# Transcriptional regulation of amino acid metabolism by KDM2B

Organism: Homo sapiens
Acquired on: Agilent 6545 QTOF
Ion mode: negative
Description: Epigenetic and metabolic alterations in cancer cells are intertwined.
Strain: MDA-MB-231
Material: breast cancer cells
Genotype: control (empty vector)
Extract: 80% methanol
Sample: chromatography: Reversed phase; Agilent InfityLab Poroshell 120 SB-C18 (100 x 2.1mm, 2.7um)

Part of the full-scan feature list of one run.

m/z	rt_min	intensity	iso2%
609.0194	14.60	5.8e4	-
657.0602	14.60	5.4e4	-
396.9913	14.60	4.9e4	-
691.0188	14.60	4.8e4	-
255.1964	14.60	4.6e4	-
651.0276	14.61	1.1e5	-
194.0297	14.61	6.9e4	-
623.0356	14.61	5.5e4	-
667.0222	14.61	4.5e4	-
376.9855	14.61	4.3e4	-
311.2234	14.62	1.4e5	-
162.9815	14.62	6.6e4	-
411.0076	14.62	5.7e4	-
296.6171	14.62	5.3e4	-
627.0493	14.62	5.0e4	-
455.0139	14.63	1.3e5	-
315.1818	14.63	6.9e4	-
464.3021	14.63	5.5e4	-
394.2961	14.63	5.1e4	-
282.9816	14.64	7.1e4	-
475.0015	14.64	7.1e4	-
102.9554	14.66	8.2e4	-
431.0137	14.66	7.5e4	-
509.0245	14.66	6.9e4	-
631.0213	14.66	6.4e4	-
374.9894	14.66	4.5e4	-
439.1190	14.66	3.9e4	-
707.0543	14.66	3.7e4	-
437.0039	14.67	8.9e4	-
665.0439	14.67	8.3e4	-
533.0044	14.67	8.2e4	-
521.0046	14.67	7.5e4	-
451.0023	14.67	7.0e4	-
444.9932	14.67	5.2e4	-
161.0445	14.67	4.3e4	-
599.0157	14.68	8.7e4	-
575.0157	14.68	7.3e4	-
465.0182	14.68	7.1e4	-
607.0206	14.68	6.2e4	-
561.0177	14.69	8.0e4	-
509.0055	14.69	6.5e4	-
267.0104	14.69	4.6e4	-
689.0649	14.69	3.4e4	-
577.0126	14.70	7.3e4	-
423.2402	14.70	6.6e4	-
353.1362	14.71	6.6e4	-
507.0264	14.71	6.0e4	-
621.0369	14.71	5.3e4	-
287.1218	14.71	2.8e5	-
313.2383	14.71	1.0e5	-
102.9474	14.71	8.5e4	-
535.0024	14.71	7.9e4	-
627.0486	14.71	4.8e4	-
394.9951	14.71	4.8e4	-
238.0368	14.71	4.7e4	-
729.0180	14.71	4.5e4	-
278.0573	14.71	3.8e4	-
287.2234	14.72	9.4e4	-
683.0333	14.72	9.1e4	-
589.0322	14.72	7.5e4	-
711.0280	14.72	7.0e4	-
162.9815	14.72	6.2e4	-
561.0365	14.73	8.8e4	-
488.9990	14.73	7.2e4	-
623.0357	14.73	4.2e4	-
393.0179	14.73	3.9e4	-
681.0173	14.73	3.9e4	-
238.9946	14.74	3.4e4	-
430.9947	14.75	5.8e4	-
371.0143	14.75	4.4e4	-
377.0042	14.75	4.2e4	-
335.0729	14.76	6.4e4	-
215.0417	14.76	6.4e4	-
257.0055	14.76	3.8e4	-
363.0723	14.76	3.5e4	-
729.0553	14.78	3.8e4	-
266.1035	14.79	3.1e5	-
419.0326	14.79	5.1e4	-
311.2234	14.79	8.9e4	-
489.0170	14.79	5.2e4	-
283.1917	14.80	1.0e5	-
465.0181	14.80	6.8e4	-
431.0140	14.80	6.6e4	-
617.0041	14.80	4.5e4	-
677.0454	14.80	4.2e4	-
352.9847	14.80	3.9e4	-
329.1972	14.81	5.4e4	-
365.0241	14.81	3.7e4	-
357.2281	14.82	2.4e5	-
162.9815	14.82	6.9e4	-
443.0136	14.82	6.0e4	-
647.0555	14.83	6.8e4	-
627.0494	14.83	4.7e4	-
363.0074	14.83	3.8e4	-
669.0161	14.84	8.9e4	-
437.0231	14.84	8.2e4	-
502.9953	14.84	7.0e4	-
201.1491	14.84	4.9e4	-
395.0139	14.84	4.5e4	-
201.0221	14.84	4.3e4	-
565.0123	14.85	9.8e4	-
531.0078	14.85	8.2e4	-
697.0498	14.85	7.3e4	-
509.0054	14.85	6.3e4	-
343.2131	14.85	5.5e4	-
617.0248	14.85	5.1e4	-
410.9879	14.85	5.0e4	-
659.0148	14.85	4.5e4	-
371.0150	14.86	4.6e4	-
363.0721	14.86	4.0e4	-
253.0103	14.86	3.6e4	-
117.0179	14.86	1.6e5	-
185.0061	14.86	4.2e4	-
533.0041	14.87	7.9e4	-
249.1530	14.87	6.7e4	-
503.0140	14.87	6.6e4	-
393.0183	14.87	3.7e4	-
507.0071	14.88	6.6e4	-
459.0089	14.88	5.5e4	-
432.9924	14.88	5.3e4	-
729.0198	14.88	4.2e4	-
649.0101	14.88	3.7e4	-
285.1261	14.89	2.7e5	-
103.0230	14.89	8.4e4	-
531.0281	14.89	7.4e4	-
466.9957	14.89	6.2e4	-
593.0426	14.89	5.3e4	-
366.9814	14.89	5.1e4	-
286.9969	14.89	4.6e4	-
384.9920	14.89	4.6e4	-
500.9990	14.90	6.9e4	-
625.0517	14.90	4.3e4	-
349.0558	14.91	9.0e4	-
679.0210	14.91	6.9e4	-
343.1589	14.91	6.3e4	-
729.0546	14.91	5.9e4	-
351.0480	14.91	5.7e4	-
733.0296	14.92	6.7e4	-
489.0169	14.92	6.2e4	-
497.0046	14.92	6.1e4	-
470.9892	14.92	5.6e4	-
418.9961	14.92	5.3e4	-
353.1800	14.92	4.8e4	-
315.2538	14.92	3.7e4	-
341.1793	14.93	1.0e5	-
331.0455	14.93	9.8e4	-
531.0078	14.93	7.8e4	-
561.0367	14.93	7.2e4	-
641.0249	14.93	5.4e4	-
411.0079	14.93	5.0e4	-
447.0270	14.93	4.8e4	-
673.0318	14.93	3.9e4	-
393.0981	14.95	7.9e4	-
647.0133	14.95	6.7e4	-
467.0142	14.95	6.9e4	-
345.0613	14.95	6.2e4	-
691.0205	14.95	4.2e4	-
269.0060	14.95	4.0e4	-
377.2575	14.95	3.6e4	-
727.0432	14.95	3.4e4	-
239.0671	14.97	5.9e4	-
431.0145	14.97	5.0e4	-
278.0572	14.97	4.4e4	-
363.0279	14.97	3.5e4	-
173.0270	14.99	1.7e5	-
311.1324	14.99	1.3e5	-
333.0804	14.99	1.1e5	-
351.0088	14.99	6.3e4	-
308.0498	14.99	3.9e4	-
162.9816	15.00	8.3e4	-
102.9554	15.00	8.1e4	-
497.0247	15.00	5.4e4	-
729.0175	15.00	4.8e4	-
394.9952	15.00	3.5e4	-
184.9832	15.01	6.5e4	-
655.0000	15.01	4.8e4	-
374.9895	15.01	3.8e4	-
713.0228	15.01	3.6e4	-
543.0261	15.01	5.2e4	-
351.0481	15.01	5.2e4	-
415.0021	15.01	4.0e4	-
458.9894	15.01	3.8e4	-
535.0022	15.02	6.1e4	-
743.0349	15.02	5.2e4	-
679.0211	15.03	6.8e4	-
315.1814	15.03	4.5e4	-
351.1851	15.03	4.5e4	-
621.0374	15.03	3.6e4	-
392.9982	15.03	3.5e4	-
627.0088	15.04	3.8e4	-
287.2234	15.05	6.6e4	-
729.0555	15.06	5.1e4	-
463.0212	15.06	4.9e4	-
695.0336	15.06	4.8e4	-
571.0031	15.06	4.6e4	-
470.9889	15.06	4.3e4	-
407.0146	15.06	3.9e4	-
565.0123	15.07	6.5e4	-
647.0551	15.07	5.6e4	-
511.0021	15.07	5.2e4	-
687.0054	15.07	5.1e4	-
395.0136	15.07	3.8e4	-
715.0409	15.08	6.6e4	-
625.0102	15.08	4.4e4	-
160.0267	15.08	3.6e4	-
269.1311	15.09	2.9e5	-
476.9986	15.09	4.3e4	-
498.2909	15.10	9.5e4	-
663.0287	15.10	6.0e4	-
541.0123	15.10	5.9e4	-
617.0255	15.10	4.6e4	-
521.0243	15.10	4.6e4	-
103.0230	15.11	8.6e4	-
345.1681	15.11	6.3e4	-
278.0572	15.11	3.6e4	-
423.1122	15.11	3.5e4	-
285.2072	15.12	1.2e5	-
483.1090	15.12	6.4e4	-
419.0326	15.12	5.1e4	-
215.1650	15.13	2.5e5	-
403.0015	15.13	3.6e4	-
343.2131	15.15	2.5e5	-
500.9994	15.16	5.9e4	-
521.0046	15.16	5.4e4	-
442.9955	15.16	3.8e4	-
243.1964	15.17	9.0e4	-
483.0083	15.17	6.0e4	-
451.0384	15.17	5.2e4	-
667.0223	15.17	4.1e4	-
649.0104	15.17	3.9e4	-
233.1547	15.18	3.2e5	-
117.0179	15.18	1.6e5	-
540.9921	15.18	5.5e4	-
543.0081	15.18	5.3e4	-
459.0083	15.18	4.9e4	-
170.9863	15.18	4.8e4	-
627.0492	15.18	4.6e4	-
727.0397	15.18	4.4e4	-
713.0219	15.18	4.4e4	-
445.0105	15.18	4.2e4	-
757.0504	15.18	4.2e4	-
622.9935	15.18	4.1e4	-
461.0798	15.19	2.2e5	32
447.0857	15.19	1.5e5	-
514.9974	15.19	5.3e4	-
589.0120	15.19	5.1e4	-
761.0256	15.19	4.6e4	-
793.0315	15.19	4.5e4	-
557.0244	15.19	4.5e4	-
779.0525	15.19	4.4e4	-
170.8697	15.19	3.6e4	-
525.0308	15.20	6.2e4	-
691.0206	15.20	3.6e4	-
493.0914	15.20	1.6e5	-
381.1077	15.20	6.3e4	-
545.0237	15.20	6.0e4	-
615.0069	15.20	5.8e4	-
611.0145	15.20	4.9e4	-
701.0227	15.21	7.1e4	-
539.1128	15.21	7.1e4	-
495.0078	15.21	5.9e4	-
563.0142	15.21	5.9e4	-
571.0212	15.21	5.7e4	-
538.1171	15.21	5.6e4	-
647.0137	15.21	5.6e4	-
475.0016	15.21	5.5e4	-
719.0133	15.21	5.1e4	-
489.0169	15.21	4.8e4	-
201.0221	15.21	4.8e4	-
477.0178	15.21	4.8e4	-
553.0115	15.21	4.7e4	-
385.0109	15.21	4.6e4	-
511.0209	15.21	4.6e4	-
509.0240	15.21	4.5e4	-
430.9941	15.21	4.4e4	-
603.0079	15.21	4.4e4	-
553.1300	15.21	4.0e4	-
257.0056	15.21	3.9e4	-
709.0497	15.21	3.7e4	-
206.0165	15.22	9.3e4	-
351.0090	15.22	6.7e4	-
565.0121	15.22	6.4e4	-
729.0176	15.22	5.1e4	-
466.9957	15.22	4.7e4	-
364.0682	15.22	4.6e4	-
406.9956	15.22	3.8e4	-
699.0295	15.22	3.6e4	-
451.0022	15.23	5.2e4	-
191.9313	15.23	3.5e4	-
579.0283	15.24	4.6e4	-
278.0519	15.24	3.7e4	-
393.0176	15.25	3.7e4	-
311.2234	15.27	8.4e4	-
287.0396	15.27	4.2e4	-
340.1876	15.27	8.5e4	-
355.1955	15.27	7.8e4	-
283.1916	15.27	7.6e4	-
541.0120	15.27	5.2e4	-
499.0018	15.27	5.2e4	-
545.0059	15.27	4.8e4	-
471.0081	15.27	4.8e4	-
547.0024	15.27	4.6e4	-
575.0154	15.27	4.2e4	-
146.0109	15.27	4.2e4	-
681.0169	15.27	3.9e4	-
457.0106	15.27	3.7e4	-
315.0276	15.27	3.7e4	-
243.1602	15.27	3.6e4	-
659.0152	15.27	3.5e4	-
747.0464	15.28	4.8e4	-
391.1855	15.28	4.4e4	-
635.0151	15.28	3.8e4	-
434.9883	15.29	4.2e4	-
689.0250	15.29	4.2e4	-
729.0558	15.29	3.7e4	-
403.0018	15.29	3.5e4	-
540.9923	15.30	3.9e4	-
247.1701	15.31	4.1e4	-
463.0016	15.31	4.1e4	-
97.7191	15.31	3.9e4	-
579.0087	15.32	4.7e4	-
488.9990	15.32	3.5e4	-
327.2176	15.33	4.3e4	-
545.0240	15.34	4.8e4	-
461.0050	15.34	3.8e4	-
413.0051	15.34	3.8e4	-
498.2912	15.34	3.5e4	-
671.0346	15.34	3.5e4	-
161.0445	15.35	4.4e4	-
521.0044	15.35	4.0e4	-
409.1078	15.36	5.1e4	-
565.0477	15.36	3.4e4	-
553.0124	15.37	4.5e4	-
524.9994	15.37	3.5e4	-
603.0078	15.38	3.6e4	-
557.0244	15.39	3.9e4	-
341.1793	15.40	2.4e5	-
729.0182	15.41	4.0e4	-
538.9953	15.41	3.5e4	-
117.0179	15.42	1.7e5	-
547.0209	15.42	4.7e4	-
497.0246	15.42	4.3e4	-
278.0576	15.42	3.9e4	-
103.9188	15.42	3.6e4	-
825.0379	15.42	3.5e4	-
103.0230	15.44	8.4e4	-
451.0025	15.44	5.1e4	-
579.0291	15.44	4.7e4	-
476.9990	15.44	4.2e4	-
541.0120	15.44	3.5e4	-
385.0111	15.46	4.0e4	-
457.0112	15.46	3.8e4	-
525.0177	15.46	3.8e4	-
617.0050	15.46	3.7e4	-
589.0115	15.46	3.7e4	-
347.0534	15.46	3.5e4	-
448.3075	15.46	5.7e4	-
765.0364	15.46	5.2e4	-
545.0051	15.46	4.0e4	-
533.0415	15.46	3.4e4	-
267.1602	15.47	7.5e4	-
239.0334	15.47	3.7e4	-
287.2233	15.48	4.8e4	-
257.0058	15.48	3.5e4	-
500.9987	15.49	4.3e4	-
761.0260	15.49	4.2e4	-
419.0324	15.49	4.2e4	-
861.0535	15.49	4.0e4	-
359.2442	15.49	3.4e4	-
751.0190	15.50	5.4e4	-
255.2331	15.50	4.8e4	-
584.9988	15.50	4.1e4	-
617.0242	15.50	3.8e4	-
611.0164	15.50	3.6e4	-
499.0019	15.50	3.5e4	-
315.0278	15.51	3.7e4	-
305.1871	15.52	1.6e5	-
533.0041	15.52	4.2e4	-
262.1816	15.52	4.1e4	-
499.0212	15.52	4.1e4	-
475.0210	15.52	3.7e4	-
557.0057	15.52	3.7e4	-
509.0053	15.52	3.7e4	-
524.9982	15.52	3.4e4	-
453.2870	15.53	1.9e5	-
441.0985	15.53	1.8e5	-
565.0121	15.53	4.5e4	-
467.0146	15.53	3.7e4	-
563.0344	15.53	3.7e4	-
407.2811	15.54	7.4e4	-
293.1798	15.54	5.6e4	-
278.0515	15.54	4.5e4	-
495.0284	15.54	4.1e4	-
453.0990	15.55	8.7e4	-
103.0230	15.55	7.6e4	-
675.0490	15.55	4.1e4	-
591.0276	15.55	3.8e4	-
775.0414	15.55	3.8e4	-
627.0079	15.55	3.6e4	-
251.9687	15.56	4.5e4	-
